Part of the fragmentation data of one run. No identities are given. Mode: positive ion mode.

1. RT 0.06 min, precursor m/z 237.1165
mz:
55.935, 57.034, 84.960, 159.066, 160.069, 213.923
Abundance:
51, 45, 147, 999, 195, 172

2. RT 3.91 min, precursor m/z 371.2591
mz:
81.070, 93.070, 95.086, 107.086, 119.086, 121.101, 131.086, 145.101, 147.117, 157.101, 159.117, 169.101, 175.112, 185.133, 197.133, 199.148, 211.149, 225.164, 335.237, 353.248, 354.253, 371.254
Abundance:
85, 89, 152, 97, 79, 73, 87, 125, 95, 123, 130, 72, 77, 93, 92, 90, 136, 101, 235, 999, 82, 686

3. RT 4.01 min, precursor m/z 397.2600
mz:
59.050, 70.065, 72.081, 81.070, 84.081, 86.097, 131.071, 353.268, 361.290, 379.245, 379.294, 397.259
Abundance:
102, 49, 36, 30, 33, 30, 57, 34, 29, 46, 32, 999

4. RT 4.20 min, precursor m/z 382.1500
mz:
59.050, 182.050, 194.050, 250.112, 251.114, 382.155
Abundance:
69, 672, 316, 999, 45, 428

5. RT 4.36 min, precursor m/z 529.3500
mz:
57.997, 86.097, 110.072, 183.118, 436.774, 529.358
Abundance:
45, 216, 72, 47, 46, 999

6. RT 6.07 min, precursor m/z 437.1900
mz:
109.101, 264.074, 264.269, 268.187, 295.094, 398.469, 437.195
Abundance:
54, 48, 111, 54, 50, 52, 999

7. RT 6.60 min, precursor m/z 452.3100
mz:
84.081, 115.037, 155.011, 280.300, 281.304, 298.311, 378.276, 434.303, 452.315
Abundance:
99, 56, 74, 999, 100, 422, 70, 165, 188

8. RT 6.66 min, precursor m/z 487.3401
mz:
146.982, 176.993, 349.117, 392.953, 443.255, 487.337
Abundance:
260, 127, 66, 66, 265, 999

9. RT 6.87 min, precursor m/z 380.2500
mz:
75.004, 113.000, 123.044, 169.026, 182.914, 213.175, 312.849, 321.211, 339.222, 340.221, 357.233, 361.275, 362.277
Abundance:
42, 74, 350, 76, 52, 41, 49, 519, 999, 76, 547, 74, 52

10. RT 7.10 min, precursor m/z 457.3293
mz:
53.000, 115.037, 195.857, 217.103, 219.210, 256.017, 321.276, 322.281, 457.328
Abundance:
17, 36, 23, 20, 22, 26, 307, 143, 999

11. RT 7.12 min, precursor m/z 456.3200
mz:
115.037, 158.033, 321.276, 322.280, 456.322
Abundance:
181, 16, 403, 21, 999

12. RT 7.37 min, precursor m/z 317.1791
mz:
56.965, 57.070, 98.984, 317.177
Abundance:
75, 49, 94, 999

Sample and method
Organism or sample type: Mus musculus
Instrument: Q Exactive
Material: caecum
Method: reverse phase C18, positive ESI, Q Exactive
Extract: methanol-water (1:1)
Project: ABX 3D Mouse Plates 1-16
Accession: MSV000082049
